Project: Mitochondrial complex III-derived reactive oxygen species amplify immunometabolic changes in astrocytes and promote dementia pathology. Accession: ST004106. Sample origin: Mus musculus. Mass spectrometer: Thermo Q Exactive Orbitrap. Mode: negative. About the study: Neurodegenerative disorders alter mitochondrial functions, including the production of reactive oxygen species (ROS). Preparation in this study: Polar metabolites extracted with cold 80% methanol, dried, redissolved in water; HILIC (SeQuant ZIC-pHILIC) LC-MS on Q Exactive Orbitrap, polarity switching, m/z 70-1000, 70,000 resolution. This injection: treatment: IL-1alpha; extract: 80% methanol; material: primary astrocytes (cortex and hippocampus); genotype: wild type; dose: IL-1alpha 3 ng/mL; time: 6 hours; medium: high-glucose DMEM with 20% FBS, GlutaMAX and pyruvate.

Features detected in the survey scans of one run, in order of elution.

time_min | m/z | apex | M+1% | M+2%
0.42 | 81.046 | 3.5e5 | - | -
0.42 | 205.073 | 2.5e5 | - | -
0.42 | 111.056 | 2.2e5 | - | -
0.42 | 154.062 | 2.2e5 | - | -
0.42 | 104.025 | 1.9e5 | - | -
0.42 | 239.105 | 1.9e5 | - | -
0.42 | 79.030 | 1.7e5 | - | -
0.42 | 173.047 | 1.4e5 | - | -
0.42 | 94.041 | 1.3e5 | - | -
0.42 | 207.088 | 1.2e5 | - | -
0.42 | 266.116 | 1.1e5 | - | -
0.42 | 80.025 | 1.0e5 | - | -
0.42 | 126.067 | 9.6e4 | - | -
0.42 | 96.057 | 9.0e4 | - | -
0.42 | 149.072 | 6.5e4 | - | -
0.42 | 167.057 | 6.3e4 | - | -
0.42 | 185.046 | 4.8e4 | - | -
0.42 | 195.067 | 4.3e4 | - | -
0.44 | 135.067 | 5.7e5 | - | -
0.44 | 131.036 | 5.3e5 | - | -
0.44 | 200.094 | 5.0e5 | - | -
0.44 | 144.057 | 5.0e5 | - | -
0.44 | 202.073 | 5.0e5 | - | -
0.44 | 189.078 | 5.0e5 | - | -
0.44 | 172.063 | 4.7e5 | - | -
0.44 | 225.089 | 4.5e5 | - | -
0.44 | 198.078 | 4.4e5 | - | -
0.44 | 107.044 | 4.2e5 | - | -
0.44 | 213.089 | 4.2e5 | - | -
0.44 | 149.047 | 4.0e5 | - | -
0.44 | 133.041 | 3.7e5 | - | -
0.44 | 160.063 | 3.5e5 | - | -
0.44 | 215.105 | 3.5e5 | - | -
0.44 | 162.078 | 3.4e5 | - | -
0.44 | 161.083 | 3.4e5 | - | -
0.44 | 107.025 | 3.2e5 | - | -
0.44 | 174.078 | 3.1e5 | - | -
0.44 | 216.089 | 3.0e5 | - | -
0.44 | 184.062 | 3.0e5 | - | -
0.44 | 204.089 | 2.9e5 | - | -
0.44 | 165.078 | 2.9e5 | - | -
0.44 | 178.062 | 2.9e5 | - | -
0.44 | 190.073 | 2.7e5 | - | -
0.44 | 185.083 | 2.7e5 | - | -
0.44 | 160.051 | 2.6e5 | - | -
0.44 | 180.078 | 2.5e5 | - | -
0.44 | 187.062 | 2.5e5 | - | -
0.44 | 201.089 | 2.5e5 | - | -
0.44 | 192.089 | 2.4e5 | - | -
0.44 | 191.094 | 2.4e5 | - | -
0.44 | 164.083 | 2.4e5 | - | -
0.44 | 166.062 | 2.4e5 | - | -
0.44 | 212.094 | 2.4e5 | - | -
0.44 | 201.078 | 2.3e5 | - | -
0.44 | 148.063 | 2.3e5 | - | -
0.44 | 188.094 | 2.2e5 | - | -
0.44 | 218.104 | 2.2e5 | - | -
0.44 | 149.083 | 2.2e5 | - | -
0.44 | 217.084 | 2.2e5 | - | -
0.44 | 158.072 | 2.1e5 | - | -
0.44 | 214.073 | 2.1e5 | - | -
0.44 | 193.073 | 2.1e5 | - | -
0.44 | 183.067 | 2.1e5 | - | -
0.44 | 210.078 | 2.0e5 | - | -
0.44 | 228.089 | 2.0e5 | - | -
0.44 | 176.083 | 2.0e5 | - | -
0.44 | 203.094 | 2.0e5 | - | -
0.44 | 192.078 | 2.0e5 | - | -
0.44 | 174.067 | 1.9e5 | - | -
0.44 | 230.104 | 1.9e5 | - | -
0.44 | 237.089 | 1.7e5 | - | -
0.44 | 146.036 | 1.7e5 | - | -
0.44 | 243.100 | 1.7e5 | - | -
0.44 | 199.073 | 1.7e5 | - | -
0.44 | 227.105 | 1.7e5 | - | -
0.44 | 137.072 | 1.6e5 | - | -
0.44 | 254.116 | 1.6e5 | - | -
0.44 | 117.046 | 1.6e5 | - | -
0.44 | 211.073 | 1.6e5 | - | -
0.44 | 151.062 | 1.6e5 | - | -
0.44 | 226.084 | 1.6e5 | - | -
0.44 | 219.088 | 1.5e5 | - | -
0.44 | 156.057 | 1.5e5 | - | -
0.44 | 255.100 | 1.5e5 | - | -
0.44 | 257.115 | 1.5e5 | - | -
0.44 | 137.047 | 1.5e5 | - | -
0.44 | 241.084 | 1.4e5 | - | -
0.44 | 164.046 | 1.4e5 | - | -
0.44 | 240.100 | 1.4e5 | - | -
0.44 | 214.110 | 1.4e5 | - | -
0.44 | 142.041 | 1.4e5 | - | -
0.44 | 125.055 | 1.4e5 | - | -
0.44 | 178.073 | 1.3e5 | - | -
0.44 | 188.057 | 1.3e5 | - | -
0.44 | 108.020 | 1.3e5 | - | -
0.44 | 152.083 | 1.3e5 | - | -
0.44 | 168.078 | 1.2e5 | - | -
0.44 | 251.105 | 1.2e5 | - | -
0.44 | 176.094 | 1.2e5 | - | -
0.44 | 231.100 | 1.1e5 | - | -
0.44 | 147.056 | 1.1e5 | - | -
0.44 | 223.073 | 1.1e5 | - | -
0.44 | 187.073 | 1.1e5 | - | -
0.44 | 187.098 | 1.1e5 | - | -
0.44 | 221.104 | 1.1e5 | - | -
0.44 | 224.094 | 1.0e5 | - | -
0.44 | 196.062 | 1.0e5 | - | -
0.44 | 220.084 | 9.9e4 | - | -
0.44 | 169.052 | 9.8e4 | - | -
0.44 | 215.093 | 9.8e4 | - | -
0.44 | 200.057 | 9.5e4 | - | -
0.44 | 199.062 | 9.3e4 | - | -
0.44 | 164.057 | 9.1e4 | - | -
0.44 | 190.062 | 8.8e4 | - | -
0.44 | 181.073 | 8.7e4 | - | -
0.44 | 197.083 | 8.6e4 | - | -
0.44 | 176.057 | 8.1e4 | - | -
0.44 | 217.073 | 7.9e4 | - | -
0.44 | 213.078 | 7.7e4 | - | -
0.44 | 139.062 | 7.6e4 | - | -
0.44 | 112.052 | 7.4e4 | - | -
0.44 | 244.084 | 7.3e4 | - | -
0.44 | 227.068 | 6.7e4 | - | -
0.44 | 199.098 | 6.2e4 | - | -
0.44 | 129.046 | 5.9e4 | - | -
0.44 | 106.045 | 5.3e4 | - | -
0.44 | 102.010 | 5.0e4 | - | -
0.44 | 103.030 | 4.0e4 | - | -
0.64 | 114.936 | 5.9e4 | - | -
0.77 | 122.025 | 4.7e5 | - | -
0.77 | 142.051 | 3.1e5 | - | -
0.79 | 136.051 | 5.2e5 | - | -
0.79 | 114.936 | 6.2e4 | - | -
0.84 | 144.041 | 7.3e4 | - | -
0.86 | 112.015 | 2.8e5 | - | -
0.92 | 103.015 | 3.1e5 | - | -
0.96 | 146.072 | 5.8e5 | - | -
0.96 | 186.078 | 5.6e5 | - | -
0.96 | 200.094 | 5.0e5 | - | -
0.96 | 189.078 | 4.9e5 | - | -
0.96 | 144.057 | 4.8e5 | - | -
0.96 | 131.036 | 4.7e5 | - | -
0.96 | 202.073 | 4.5e5 | - | -
0.96 | 172.063 | 4.4e5 | - | -
0.96 | 225.089 | 4.4e5 | - | -
0.96 | 160.063 | 4.2e5 | - | -
0.96 | 213.089 | 3.9e5 | - | -
0.96 | 198.078 | 3.9e5 | - | -
0.96 | 81.046 | 3.8e5 | - | -
0.96 | 149.047 | 3.4e5 | - | -
0.96 | 178.062 | 3.3e5 | - | -
0.96 | 215.105 | 3.2e5 | - | -
0.96 | 216.089 | 3.2e5 | - | -
0.96 | 184.062 | 3.0e5 | - | -
0.96 | 174.078 | 3.0e5 | - | -
0.96 | 161.083 | 3.0e5 | - | -
0.96 | 185.083 | 2.8e5 | - | -
0.96 | 201.078 | 2.7e5 | - | -
0.96 | 190.073 | 2.7e5 | - | -
0.96 | 154.062 | 2.7e5 | - | -
0.96 | 166.062 | 2.6e5 | - | -
0.96 | 162.078 | 2.6e5 | - | -
0.96 | 204.089 | 2.6e5 | - | -
0.96 | 187.062 | 2.6e5 | - | -
0.96 | 180.078 | 2.5e5 | - | -
0.96 | 164.083 | 2.5e5 | - | -
0.96 | 160.051 | 2.5e5 | - | -
0.96 | 217.084 | 2.4e5 | - | -
0.96 | 165.078 | 2.4e5 | - | -
0.96 | 191.094 | 2.4e5 | - | -
0.96 | 205.073 | 2.4e5 | - | -
0.96 | 201.089 | 2.4e5 | - | -
0.96 | 214.073 | 2.4e5 | - | -
0.96 | 148.063 | 2.3e5 | - | -
0.96 | 193.073 | 2.3e5 | - | -
0.96 | 212.094 | 2.3e5 | - | -
0.96 | 188.094 | 2.2e5 | - | -
0.96 | 192.089 | 2.2e5 | - | -
0.96 | 192.078 | 2.2e5 | - | -
0.96 | 199.073 | 2.1e5 | - | -
0.96 | 104.025 | 2.1e5 | - | -
0.96 | 218.104 | 2.1e5 | - | -
0.96 | 203.094 | 2.0e5 | - | -
0.96 | 230.104 | 2.0e5 | - | -
0.96 | 228.089 | 2.0e5 | - | -
0.96 | 158.072 | 2.0e5 | - | -
0.96 | 239.105 | 1.9e5 | - | -
0.96 | 149.083 | 1.9e5 | - | -
0.96 | 254.116 | 1.9e5 | - | -
0.96 | 176.083 | 1.9e5 | - | -
0.96 | 164.094 | 1.9e5 | - | -
0.96 | 183.067 | 1.8e5 | - | -
0.96 | 210.078 | 1.8e5 | - | -
0.96 | 151.062 | 1.8e5 | - | -
0.96 | 243.100 | 1.8e5 | - | -
0.96 | 229.084 | 1.8e5 | - | -
0.96 | 227.105 | 1.7e5 | - | -
0.96 | 214.110 | 1.7e5 | - | -
0.96 | 255.100 | 1.7e5 | - | -
0.96 | 137.047 | 1.7e5 | - | -
0.96 | 168.078 | 1.7e5 | - | -
0.96 | 94.041 | 1.6e5 | - | -
0.96 | 174.067 | 1.6e5 | - | -
0.96 | 188.057 | 1.6e5 | - | -
0.96 | 164.046 | 1.5e5 | - | -
0.96 | 173.047 | 1.5e5 | - | -
0.96 | 219.088 | 1.5e5 | - | -
0.96 | 237.089 | 1.5e5 | - | -
0.96 | 211.073 | 1.5e5 | - | -
0.96 | 241.084 | 1.5e5 | - | -
0.96 | 137.083 | 1.5e5 | - | -
0.96 | 156.057 | 1.5e5 | - | -
0.96 | 240.100 | 1.4e5 | - | -
0.96 | 257.115 | 1.4e5 | - | -
0.96 | 110.044 | 1.3e5 | - | -
0.96 | 226.084 | 1.3e5 | - | -
0.96 | 152.083 | 1.3e5 | - | -
0.96 | 242.105 | 1.3e5 | - | -
0.96 | 223.074 | 1.3e5 | - | -
0.96 | 178.073 | 1.3e5 | - | -
0.96 | 252.100 | 1.2e5 | - | -
0.96 | 207.088 | 1.2e5 | - | -
0.96 | 80.025 | 1.2e5 | - | -
0.96 | 199.062 | 1.2e5 | - | -
0.96 | 224.094 | 1.2e5 | - | -
0.96 | 221.104 | 1.1e5 | - | -
0.96 | 196.062 | 1.1e5 | - | -
0.96 | 231.100 | 1.1e5 | - | -
0.96 | 200.057 | 1.1e5 | - | -
0.96 | 146.047 | 1.1e5 | - | -
0.96 | 266.116 | 1.1e5 | - | -
0.96 | 220.084 | 1.1e5 | - | -
0.96 | 169.052 | 1.0e5 | - | -
0.96 | 139.062 | 1.0e5 | - | -
0.96 | 176.094 | 1.0e5 | - | -
0.96 | 179.094 | 1.0e5 | - | -
0.96 | 187.073 | 1.0e5 | - | -
0.96 | 126.067 | 9.9e4 | - | -
0.96 | 164.057 | 9.6e4 | - | -
0.96 | 217.073 | 9.4e4 | - | -
0.96 | 215.093 | 9.3e4 | - | -
0.96 | 269.115 | 9.2e4 | - | -
0.96 | 282.110 | 8.9e4 | - | -
0.96 | 98.036 | 8.9e4 | - | -
0.96 | 232.084 | 8.9e4 | - | -
0.96 | 234.099 | 8.9e4 | - | -
0.96 | 244.084 | 8.9e4 | - | -
0.96 | 226.073 | 8.8e4 | - | -
0.96 | 251.105 | 8.5e4 | - | -
0.96 | 233.104 | 8.4e4 | - | -
0.96 | 194.093 | 8.2e4 | - | -
0.96 | 190.062 | 8.2e4 | - | -
0.96 | 176.057 | 7.9e4 | - | -
0.96 | 181.073 | 7.8e4 | - | -
0.96 | 278.115 | 7.6e4 | - | -
0.96 | 246.099 | 7.3e4 | - | -
0.96 | 172.052 | 7.3e4 | - | -
0.96 | 218.068 | 7.3e4 | - | -
0.96 | 227.068 | 7.0e4 | - | -
0.96 | 93.009 | 6.8e4 | - | -
0.96 | 195.089 | 6.3e4 | - | -
0.96 | 203.057 | 6.2e4 | - | -
0.96 | 231.088 | 6.1e4 | - | -
0.96 | 125.047 | 6.0e4 | - | -
0.96 | 258.099 | 5.9e4 | - | -
0.96 | 188.083 | 5.6e4 | - | -
0.96 | 196.072 | 5.2e4 | - | -
0.96 | 106.045 | 4.6e4 | - | -
0.96 | 103.030 | 4.3e4 | - | -
1.23 | 115.007 | 6.4e4 | - | -
1.27 | 84.009 | 6.6e4 | - | -
1.29 | 138.031 | 2.5e5 | - | -
1.29 | 213.078 | 2.4e5 | - | -
1.29 | 167.046 | 1.8e5 | - | -
1.29 | 204.078 | 1.6e5 | - | -
1.29 | 182.047 | 1.5e5 | - | -
1.29 | 197.057 | 1.0e5 | - | -
1.31 | 219.089 | 6.0e5 | - | -
1.31 | 188.094 | 5.9e5 | - | -
1.31 | 218.104 | 5.9e5 | - | -
1.31 | 210.078 | 5.8e5 | - | -
1.31 | 239.105 | 5.8e5 | - | -
1.31 | 226.084 | 5.8e5 | - | -
1.31 | 176.083 | 5.6e5 | - | -
1.31 | 192.078 | 5.5e5 | - | -
1.31 | 158.072 | 5.4e5 | - | -
1.31 | 173.047 | 5.3e5 | - | -
1.31 | 188.058 | 5.3e5 | - | -
1.31 | 191.057 | 5.3e5 | - | -
1.31 | 137.047 | 5.3e5 | - | -
1.31 | 137.083 | 5.2e5 | - | -
1.31 | 229.084 | 5.2e5 | - | -
1.31 | 151.051 | 5.2e5 | - | -
1.31 | 158.047 | 5.1e5 | - | -
1.31 | 140.046 | 5.1e5 | - | -
1.31 | 146.036 | 5.0e5 | - | -
1.31 | 255.100 | 5.0e5 | - | -
1.31 | 111.056 | 5.0e5 | - | -
1.31 | 183.067 | 5.0e5 | - | -
1.31 | 115.051 | 4.9e5 | - | -
1.31 | 141.067 | 4.9e5 | - | -
1.31 | 104.025 | 4.7e5 | - | -
1.31 | 252.100 | 4.7e5 | - | -
1.31 | 241.084 | 4.6e5 | - | -
1.31 | 237.089 | 4.6e5 | - | -
1.31 | 257.115 | 4.5e5 | - | -
1.31 | 242.105 | 4.5e5 | - | -
1.31 | 152.083 | 4.5e5 | - | -
1.31 | 207.088 | 4.4e5 | - | -
1.31 | 211.074 | 4.4e5 | - | -
1.31 | 227.105 | 4.4e5 | - | -
1.31 | 168.078 | 4.3e5 | - | -
1.31 | 143.036 | 4.3e5 | - | -
1.31 | 82.030 | 4.3e5 | - | -
1.31 | 259.095 | 4.2e5 | - | -
1.31 | 137.072 | 4.2e5 | - | -
1.31 | 214.110 | 4.2e5 | - | -
1.31 | 246.099 | 4.2e5 | - | -
1.31 | 108.020 | 4.1e5 | - | -
1.31 | 164.046 | 4.1e5 | - | -
1.31 | 94.041 | 4.1e5 | - | -
1.31 | 156.057 | 4.0e5 | - | -
1.31 | 266.116 | 3.9e5 | - | -
1.31 | 231.100 | 3.9e5 | - | -
1.31 | 269.115 | 3.8e5 | - | -
1.31 | 187.074 | 3.8e5 | - | -
1.31 | 116.025 | 3.8e5 | - | -
1.31 | 232.084 | 3.7e5 | - | -
1.31 | 234.099 | 3.7e5 | - | -
1.31 | 187.099 | 3.7e5 | - | -
1.31 | 117.046 | 3.6e5 | - | -
1.31 | 224.094 | 3.5e5 | - | -
1.31 | 220.084 | 3.5e5 | - | -
1.31 | 178.073 | 3.5e5 | - | -
1.31 | 122.072 | 3.5e5 | - | -
1.31 | 221.104 | 3.4e5 | - | -
1.31 | 164.057 | 3.4e5 | - | -
1.31 | 223.074 | 3.4e5 | - | -
1.31 | 215.094 | 3.4e5 | - | -
1.31 | 240.100 | 3.3e5 | - | -
1.31 | 206.104 | 3.3e5 | - | -
1.31 | 218.068 | 3.3e5 | - | -
1.31 | 179.094 | 3.2e5 | - | -
1.31 | 296.126 | 3.2e5 | - | -
1.31 | 176.094 | 3.2e5 | - | -
1.31 | 119.061 | 3.2e5 | - | -
1.31 | 196.063 | 3.2e5 | - | -
1.31 | 282.111 | 3.2e5 | - | -
1.31 | 253.120 | 3.1e5 | - | -
1.31 | 176.057 | 3.1e5 | - | -
1.31 | 245.115 | 3.1e5 | - | -
1.31 | 190.062 | 3.1e5 | - | -
1.31 | 278.116 | 3.1e5 | - | -
1.31 | 126.067 | 3.1e5 | - | -
1.31 | 142.041 | 3.1e5 | - | -
1.31 | 169.062 | 3.1e5 | - | -
1.31 | 146.047 | 3.0e5 | - | -
1.31 | 270.111 | 3.0e5 | - | -
1.31 | 268.131 | 2.9e5 | - | -
1.31 | 227.068 | 2.9e5 | - | -
1.31 | 244.084 | 2.9e5 | - | -
1.31 | 200.058 | 2.9e5 | - | -
1.31 | 153.067 | 2.9e5 | - | -
1.31 | 251.105 | 2.9e5 | - | -
1.31 | 231.089 | 2.8e5 | - | -
1.31 | 181.073 | 2.8e5 | - | -
1.31 | 258.099 | 2.8e5 | - | -
1.31 | 80.025 | 2.7e5 | - | -
1.31 | 202.110 | 2.7e5 | - | -
1.31 | 98.036 | 2.7e5 | - | -
1.31 | 240.089 | 2.7e5 | - | -
1.31 | 119.025 | 2.7e5 | - | -
1.31 | 268.095 | 2.7e5 | - | -
1.31 | 284.126 | 2.6e5 | - | -
1.31 | 176.046 | 2.6e5 | - | -
1.31 | 197.083 | 2.6e5 | - | -
1.31 | 139.062 | 2.6e5 | - | -
1.31 | 199.062 | 2.6e5 | - | -
1.31 | 267.100 | 2.6e5 | - | -
1.31 | 264.100 | 2.6e5 | - | -
1.31 | 210.088 | 2.5e5 | - | -
1.31 | 208.073 | 2.5e5 | - | -
1.31 | 258.110 | 2.5e5 | - | -
1.31 | 217.073 | 2.5e5 | - | -
1.31 | 253.084 | 2.5e5 | - | -
1.31 | 215.069 | 2.5e5 | - | -
1.31 | 273.110 | 2.5e5 | - | -
1.31 | 260.115 | 2.4e5 | - | -
1.31 | 241.121 | 2.4e5 | - | -
1.31 | 203.069 | 2.4e5 | - | -
1.31 | 226.073 | 2.4e5 | - | -
1.31 | 287.126 | 2.3e5 | - | -
1.31 | 256.095 | 2.3e5 | - | -
1.31 | 195.088 | 2.3e5 | - | -
1.31 | 294.111 | 2.3e5 | - | -
1.31 | 194.093 | 2.3e5 | - | -
1.31 | 226.110 | 2.3e5 | - | -
1.31 | 233.104 | 2.3e5 | - | -
1.31 | 271.095 | 2.2e5 | - | -
1.31 | 205.109 | 2.2e5 | - | -
